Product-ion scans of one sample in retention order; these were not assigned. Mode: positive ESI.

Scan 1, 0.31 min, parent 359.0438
mz: 62.9824, int: 67; mz: 132.0031, int: 70; mz: 134.0188, int: 38; mz: 138.0524, int: 42; mz: 146.0186, int: 31; mz: 199.9904, int: 160; mz: 204.0241, int: 116; mz: 255.0326, int: 73; mz: 257.0481, int: 71; mz: 269.0481, int: 488; mz: 287.0586, int: 147; mz: 301.0381, int: 118; mz: 315.0533, int: 43; mz: 359.0433, int: 999

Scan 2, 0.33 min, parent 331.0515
mz: 56.9648, int: 267; mz: 125.1073, int: 86; mz: 164.0228, int: 95; mz: 181.0647, int: 113; mz: 199.0753, int: 211; mz: 217.0856, int: 84; mz: 225.0544, int: 569; mz: 231.0651, int: 71; mz: 243.0649, int: 549; mz: 261.0753, int: 120; mz: 269.0441, int: 314; mz: 287.0547, int: 835; mz: 305.0652, int: 287; mz: 331.0504, int: 999

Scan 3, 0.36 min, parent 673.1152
mz: 91.9243, int: 24; mz: 199.9902, int: 74; mz: 203.0759, int: 39; mz: 204.0244, int: 97; mz: 217.0568, int: 25; mz: 234.8840, int: 22; mz: 247.0673, int: 37; mz: 279.0576, int: 23; mz: 315.0797, int: 602; mz: 337.0617, int: 999; mz: 359.0440, int: 41; mz: 381.0247, int: 346; mz: 619.9986, int: 23; mz: 673.1149, int: 45

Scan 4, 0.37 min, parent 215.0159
mz: 70.0657, int: 109; mz: 72.0815, int: 188; mz: 80.9484, int: 77; mz: 84.9603, int: 66; mz: 158.9283, int: 37; mz: 203.0099, int: 91; mz: 212.0156, int: 48; mz: 215.0161, int: 999

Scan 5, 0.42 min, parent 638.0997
mz: 88.0400, int: 20; mz: 94.9792, int: 17; mz: 114.0549, int: 25; mz: 132.0654, int: 371; mz: 160.0603, int: 999; mz: 247.0927, int: 41; mz: 293.0977, int: 630; mz: 296.1122, int: 20

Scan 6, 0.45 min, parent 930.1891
mz: 67.9961, int: 16; mz: 91.9191, int: 27; mz: 103.8812, int: 18; mz: 132.0654, int: 156; mz: 160.0603, int: 829; mz: 194.1044, int: 20; mz: 247.0924, int: 34; mz: 293.0977, int: 999; mz: 679.2437, int: 22; mz: 910.0841, int: 22

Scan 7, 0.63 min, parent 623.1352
mz: 85.1058, int: 42; mz: 113.9415, int: 41; mz: 118.8984, int: 50; mz: 225.0544, int: 196; mz: 227.1465, int: 47; mz: 243.0639, int: 148; mz: 269.0457, int: 59; mz: 287.0536, int: 361; mz: 305.0638, int: 96; mz: 307.2345, int: 49; mz: 331.0440, int: 999; mz: 485.1681, int: 46; mz: 515.4998, int: 51; mz: 524.5560, int: 51

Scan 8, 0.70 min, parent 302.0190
mz: 70.0659, int: 263; mz: 72.9380, int: 76; mz: 99.0922, int: 106; mz: 112.0997, int: 999; mz: 114.9356, int: 74; mz: 116.9513, int: 74; mz: 132.9464, int: 68; mz: 150.9928, int: 72; mz: 157.0062, int: 86; mz: 171.9931, int: 75; mz: 186.0458, int: 90; mz: 217.0276, int: 145; mz: 243.0062, int: 93; mz: 302.0199, int: 194

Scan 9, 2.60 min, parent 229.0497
mz: 60.0129, int: 41; mz: 86.0975, int: 45; mz: 86.9894, int: 44; mz: 132.9586, int: 46; mz: 157.0647, int: 258; mz: 185.0596, int: 278; mz: 187.2169, int: 44; mz: 229.0492, int: 999

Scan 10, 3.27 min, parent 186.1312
mz: 61.0112, int: 302; mz: 62.9904, int: 82; mz: 75.0266, int: 197; mz: 77.0059, int: 83; mz: 79.0215, int: 415; mz: 93.0371, int: 404; mz: 95.0164, int: 228; mz: 107.0527, int: 171; mz: 121.0684, int: 51; mz: 145.1041, int: 171; mz: 162.9067, int: 50; mz: 163.1147, int: 999; mz: 175.0315, int: 85; mz: 181.1251, int: 54

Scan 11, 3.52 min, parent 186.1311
mz: 61.0111, int: 353; mz: 62.9904, int: 60; mz: 75.0266, int: 225; mz: 77.0059, int: 107; mz: 79.0216, int: 435; mz: 81.0008, int: 61; mz: 84.9604, int: 53; mz: 93.0371, int: 483; mz: 95.0163, int: 239; mz: 107.0528, int: 110; mz: 127.0938, int: 52; mz: 145.1042, int: 235; mz: 163.1147, int: 999; mz: 175.0321, int: 54

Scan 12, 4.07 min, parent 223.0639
mz: 77.0824, int: 147; mz: 87.9812, int: 129; mz: 93.0709, int: 119; mz: 95.0859, int: 126; mz: 159.0071, int: 222; mz: 177.0185, int: 126; mz: 181.0856, int: 174; mz: 223.0629, int: 999

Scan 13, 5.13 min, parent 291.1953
mz: 53.0824, int: 50; mz: 120.8663, int: 58; mz: 234.0991, int: 64; mz: 249.1847, int: 999; mz: 291.1939, int: 504

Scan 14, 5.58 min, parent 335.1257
mz: 52.9597, int: 57; mz: 53.0463, int: 53; mz: 72.9034, int: 61; mz: 77.0731, int: 108; mz: 158.9997, int: 60; mz: 179.0641, int: 69; mz: 308.2879, int: 141; mz: 335.1243, int: 999

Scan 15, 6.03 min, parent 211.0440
mz: 91.9197, int: 54; mz: 119.9571, int: 999; mz: 120.9650, int: 62; mz: 137.9673, int: 375; mz: 151.0114, int: 79; mz: 152.0065, int: 577; mz: 168.0771, int: 80; mz: 169.9845, int: 69; mz: 187.9954, int: 128

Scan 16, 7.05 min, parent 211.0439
mz: 59.0611, int: 44; mz: 82.0269, int: 42; mz: 119.9571, int: 676; mz: 120.9654, int: 47; mz: 137.9672, int: 216; mz: 151.0115, int: 129; mz: 152.0065, int: 999; mz: 167.1176, int: 39; mz: 168.0763, int: 130; mz: 169.0799, int: 162; mz: 169.9839, int: 46; mz: 187.9943, int: 87

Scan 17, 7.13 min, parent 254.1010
mz: 58.9577, int: 149; mz: 62.9006, int: 159; mz: 73.8858, int: 183; mz: 152.0068, int: 275; mz: 194.0172, int: 244; mz: 195.0123, int: 999; mz: 210.0265, int: 184; mz: 254.1003, int: 360

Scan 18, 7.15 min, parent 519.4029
mz: 61.9036, int: 61; mz: 127.0476, int: 73; mz: 239.1616, int: 999; mz: 303.2289, int: 102; mz: 324.1951, int: 83; mz: 519.4000, int: 221

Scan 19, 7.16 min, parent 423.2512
mz: 116.9723, int: 262; mz: 116.9847, int: 298; mz: 158.9950, int: 326; mz: 173.0107, int: 543; mz: 174.9899, int: 715; mz: 177.0052, int: 440; mz: 185.0106, int: 229; mz: 187.0265, int: 232; mz: 189.0056, int: 829; mz: 191.0216, int: 217; mz: 203.0212, int: 321; mz: 341.1980, int: 498; mz: 359.2081, int: 999; mz: 377.2184, int: 478

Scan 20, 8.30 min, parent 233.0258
mz: 68.0380, int: 54; mz: 77.0791, int: 55; mz: 83.0611, int: 105; mz: 87.9775, int: 514; mz: 104.0086, int: 999; mz: 105.0042, int: 157; mz: 147.0139, int: 329; mz: 150.0667, int: 201

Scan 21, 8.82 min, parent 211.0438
mz: 123.0818, int: 53; mz: 151.0113, int: 163; mz: 152.0066, int: 999; mz: 168.0767, int: 94; mz: 169.0802, int: 74; mz: 170.0300, int: 266

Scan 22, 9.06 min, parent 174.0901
mz: 72.1063, int: 19; mz: 77.0658, int: 27; mz: 92.0374, int: 178; mz: 106.0530, int: 42; mz: 111.0556, int: 62; mz: 133.0636, int: 282; mz: 147.0780, int: 41; mz: 174.0900, int: 999

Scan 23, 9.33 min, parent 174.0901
mz: 52.0189, int: 48; mz: 86.9333, int: 42; mz: 92.0373, int: 239; mz: 133.0634, int: 392; mz: 147.0781, int: 70; mz: 174.0897, int: 999

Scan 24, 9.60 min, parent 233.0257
mz: 71.0951, int: 44; mz: 77.0515, int: 102; mz: 83.0610, int: 105; mz: 87.9774, int: 630; mz: 91.9449, int: 48; mz: 104.0085, int: 999; mz: 105.0038, int: 199; mz: 147.0138, int: 216; mz: 150.0659, int: 100

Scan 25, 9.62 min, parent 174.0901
mz: 77.0563, int: 53; mz: 92.0374, int: 182; mz: 111.0556, int: 76; mz: 133.0636, int: 287; mz: 174.0897, int: 999

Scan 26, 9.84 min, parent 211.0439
mz: 52.0724, int: 50; mz: 62.0781, int: 56; mz: 77.0509, int: 83; mz: 131.1493, int: 64; mz: 151.0103, int: 126; mz: 152.0064, int: 999; mz: 169.0804, int: 94; mz: 170.0295, int: 372; mz: 194.0172, int: 110

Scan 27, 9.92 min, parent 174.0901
mz: 65.0266, int: 75; mz: 75.0181, int: 34; mz: 77.0450, int: 57; mz: 92.0373, int: 331; mz: 99.1052, int: 40; mz: 106.0525, int: 97; mz: 121.0631, int: 39; mz: 133.0634, int: 387; mz: 147.0781, int: 78; mz: 174.0897, int: 999

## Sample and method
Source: Homo sapiens
Instrument: Q Exactive
Treatment: anti-inflammatory diet
Method: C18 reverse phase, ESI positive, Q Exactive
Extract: methanol-water (1:1)
Material: blood plasma
Clinical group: rheumatoid arthritis
Time: visit T3
Dataset: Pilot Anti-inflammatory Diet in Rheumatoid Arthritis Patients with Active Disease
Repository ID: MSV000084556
